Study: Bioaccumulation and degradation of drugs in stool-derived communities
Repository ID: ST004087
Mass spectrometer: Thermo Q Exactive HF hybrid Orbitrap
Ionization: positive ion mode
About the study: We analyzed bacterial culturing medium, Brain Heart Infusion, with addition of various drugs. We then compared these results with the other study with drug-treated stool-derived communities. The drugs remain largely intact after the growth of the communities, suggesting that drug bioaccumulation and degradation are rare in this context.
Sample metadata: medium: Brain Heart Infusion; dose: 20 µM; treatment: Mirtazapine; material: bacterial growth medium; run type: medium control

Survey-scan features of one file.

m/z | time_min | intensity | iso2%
477.118 | 1.18 | 5.8e5 | -
487.230 | 1.18 | 5.7e5 | -
230.137 | 1.18 | 3.7e5 | -
216.122 | 1.18 | 3.6e5 | -
173.107 | 1.18 | 3.5e5 | -
267.077 | 1.18 | 3.1e6 | -
449.266 | 1.18 | 1.3e6 | -
307.049 | 1.18 | 1.1e6 | -
384.049 | 1.18 | 3.5e5 | -
510.254 | 1.19 | 4.2e6 | -
216.086 | 1.19 | 1.6e6 | -
253.118 | 1.19 | 9.3e5 | -
312.027 | 1.19 | 8.4e5 | -
509.212 | 1.19 | 5.1e5 | -
183.092 | 1.19 | 4.5e5 | -
266.206 | 1.19 | 4.1e5 | -
541.292 | 1.19 | 4.0e5 | -
266.215 | 1.19 | 3.3e5 | -
110.060 | 1.19 | 3.2e5 | -
74.097 | 1.20 | 4.1e6 | -
266.192 | 1.20 | 2.1e6 | -
215.118 | 1.20 | 2.0e6 | -
283.051 | 1.20 | 9.3e5 | -
214.134 | 1.20 | 8.7e5 | -
314.090 | 1.20 | 8.5e5 | -
311.074 | 1.20 | 7.9e5 | -
303.149 | 1.20 | 5.7e5 | -
61.273 | 1.20 | 4.9e5 | -
227.085 | 1.20 | 4.1e5 | -
136.112 | 1.20 | 3.4e5 | -
299.120 | 1.20 | 7.8e5 | -
290.153 | 1.21 | 2.4e6 | -
250.116 | 1.21 | 9.4e5 | -
156.113 | 1.21 | 9.4e5 | -
124.095 | 1.21 | 6.9e5 | -
323.112 | 1.21 | 4.8e5 | -
79.009 | 1.21 | 4.4e5 | -
267.090 | 1.21 | 3.7e5 | -
371.229 | 1.21 | 3.7e5 | -
459.227 | 1.21 | 3.3e5 | -
81.017 | 1.22 | 3.3e6 | -
293.113 | 1.22 | 2.7e6 | -
211.108 | 1.22 | 2.0e6 | -
79.019 | 1.22 | 5.0e5 | -
138.104 | 1.22 | 3.3e5 | -
222.087 | 1.22 | 7.4e5 | -
95.061 | 1.22 | 3.7e5 | -
111.092 | 1.23 | 4.4e6 | -
258.134 | 1.23 | 6.5e5 | -
125.071 | 1.24 | 2.9e6 | -
69.033 | 1.24 | 5.0e5 | -
182.093 | 1.24 | 3.8e5 | -
289.155 | 1.24 | 3.7e5 | -
197.038 | 1.24 | 3.5e5 | -
74.097 | 1.24 | 3.9e6 | -
263.124 | 1.24 | 1.9e6 | -
139.123 | 1.24 | 1.1e6 | -
239.139 | 1.24 | 9.5e5 | -
233.113 | 1.24 | 7.9e5 | -
321.192 | 1.24 | 7.8e5 | -
295.111 | 1.24 | 7.7e5 | -
177.139 | 1.24 | 7.1e5 | -
239.175 | 1.24 | 6.7e5 | -
376.059 | 1.24 | 6.1e5 | -
278.187 | 1.24 | 5.1e5 | -
210.124 | 1.24 | 4.0e5 | -
314.171 | 1.24 | 3.5e5 | -
207.149 | 1.24 | 3.2e5 | -
127.039 | 1.25 | 1.6e6 | -
231.080 | 1.25 | 5.3e5 | -
573.244 | 1.25 | 5.1e5 | -
333.202 | 1.25 | 4.4e5 | -
537.535 | 1.25 | 4.2e5 | -
156.066 | 1.25 | 4.0e5 | -
200.139 | 1.25 | 3.4e5 | -
150.058 | 1.26 | 4.0e5 | -
69.034 | 1.26 | 3.4e5 | -
468.178 | 1.26 | 3.2e5 | -
229.138 | 1.27 | 7.7e5 | -
206.056 | 1.27 | 7.3e5 | -
260.112 | 1.27 | 6.7e5 | -
231.134 | 1.28 | 1.7e6 | -
195.113 | 1.28 | 1.1e6 | -
259.129 | 1.28 | 5.8e5 | -
242.022 | 1.28 | 4.0e5 | -
235.108 | 1.28 | 3.8e5 | -
166.086 | 1.29 | 3.4e6 | -
120.081 | 1.29 | 2.1e6 | -
160.097 | 1.29 | 5.1e5 | -
227.139 | 1.29 | 4.8e5 | -
188.092 | 1.29 | 4.1e5 | -
446.196 | 1.29 | 1.4e6 | -
81.017 | 1.30 | 2.9e6 | -
169.058 | 1.30 | 1.9e6 | -
230.102 | 1.30 | 1.7e6 | -
146.081 | 1.31 | 5.1e5 | -
135.092 | 1.31 | 3.3e6 | -
241.155 | 1.32 | 2.3e6 | -
144.066 | 1.32 | 5.3e5 | -
263.106 | 1.32 | 4.1e5 | -
344.054 | 1.32 | 3.6e5 | -
140.053 | 1.32 | 3.6e5 | -
447.199 | 1.32 | 3.5e5 | -
223.144 | 1.33 | 1.7e6 | -
181.134 | 1.33 | 1.7e6 | -
168.048 | 1.33 | 5.0e5 | -
233.129 | 1.33 | 3.2e5 | -
224.092 | 1.33 | 7.7e5 | -
227.011 | 1.33 | 3.9e5 | -
108.081 | 1.33 | 3.8e5 | -
74.097 | 1.34 | 3.6e6 | -
316.187 | 1.34 | 1.4e6 | -
202.107 | 1.34 | 3.8e5 | -
132.066 | 1.35 | 1.1e6 | -
184.116 | 1.35 | 7.9e5 | -
251.103 | 1.35 | 7.7e5 | -
184.097 | 1.35 | 5.6e5 | -
159.092 | 1.35 | 5.1e5 | -
228.085 | 1.35 | 3.8e5 | -
90.055 | 1.35 | 1.6e6 | -
125.107 | 1.35 | 7.8e5 | -
169.134 | 1.35 | 7.4e5 | -
241.118 | 1.35 | 3.4e5 | -
86.097 | 1.36 | 2.6e6 | -
89.060 | 1.36 | 6.4e5 | -
364.185 | 1.36 | 5.2e5 | -
180.088 | 1.36 | 4.5e5 | -
201.102 | 1.37 | 1.9e6 | -
182.081 | 1.37 | 1.4e6 | -
136.062 | 1.37 | 9.7e5 | -
253.191 | 1.37 | 4.4e5 | -
223.108 | 1.37 | 3.7e5 | -
252.109 | 1.38 | 4.4e6 | -
286.176 | 1.38 | 4.7e5 | -
338.169 | 1.38 | 4.4e5 | -
121.065 | 1.38 | 3.3e5 | -
201.123 | 1.38 | 1.7e6 | -
397.245 | 1.39 | 8.5e5 | -
232.119 | 1.39 | 3.5e5 | -
279.134 | 1.39 | 3.4e5 | -
161.092 | 1.40 | 2.8e6 | -
197.092 | 1.40 | 1.2e6 | -
263.103 | 1.40 | 3.4e5 | -
322.049 | 1.40 | 1.3e6 | -
249.084 | 1.40 | 6.6e5 | -
257.113 | 1.40 | 6.0e5 | -
507.118 | 1.40 | 5.3e5 | -
255.134 | 1.40 | 4.6e5 | -
143.082 | 1.40 | 3.9e5 | -
190.107 | 1.41 | 1.7e6 | 9
250.059 | 1.41 | 7.1e5 | -
172.097 | 1.41 | 6.6e5 | -
222.087 | 1.41 | 5.1e5 | -
202.180 | 1.41 | 4.1e5 | -
273.160 | 1.41 | 3.8e5 | -
246.112 | 1.42 | 1.4e6 | -
492.118 | 1.42 | 8.6e5 | -
115.087 | 1.42 | 7.3e5 | -
453.271 | 1.42 | 3.6e5 | -
270.095 | 1.42 | 3.2e5 | -
316.129 | 1.43 | 1.5e6 | -
119.090 | 1.43 | 3.4e5 | -
125.071 | 1.44 | 4.1e6 | -
413.240 | 1.44 | 1.8e6 | -
435.222 | 1.44 | 1.3e6 | -
193.134 | 1.44 | 8.7e5 | -
142.098 | 1.44 | 8.2e5 | -
263.150 | 1.44 | 5.5e5 | -
254.102 | 1.44 | 4.2e5 | -
128.082 | 1.44 | 3.0e6 | -
390.202 | 1.44 | 4.5e5 | -
445.181 | 1.44 | 4.1e5 | -
128.045 | 1.45 | 4.3e5 | -
299.033 | 1.45 | 3.9e5 | -
215.102 | 1.46 | 1.6e6 | -
110.035 | 1.46 | 9.9e5 | -
127.062 | 1.46 | 8.3e5 | -
213.100 | 1.46 | 6.6e5 | -
126.074 | 1.46 | 3.3e5 | -
214.108 | 1.47 | 5.5e5 | -
312.028 | 1.48 | 8.3e5 | -
186.076 | 1.48 | 6.5e5 | -
395.160 | 1.48 | 5.9e5 | -
128.046 | 1.48 | 3.5e5 | -
206.046 | 1.48 | 1.6e6 | -
200.092 | 1.48 | 1.4e6 | -
207.124 | 1.48 | 6.5e5 | -
240.084 | 1.48 | 5.2e5 | -
417.142 | 1.48 | 3.4e5 | -
84.081 | 1.49 | 1.7e6 | -
248.102 | 1.49 | 1.2e6 | -
572.308 | 1.49 | 8.6e5 | -
430.267 | 1.49 | 6.0e5 | -
414.243 | 1.49 | 4.1e5 | -
218.102 | 1.50 | 4.2e6 | -
74.097 | 1.50 | 4.1e6 | -
312.134 | 1.50 | 2.1e6 | -
178.098 | 1.50 | 1.5e6 | -
225.160 | 1.50 | 1.1e6 | -
228.196 | 1.50 | 3.5e5 | -
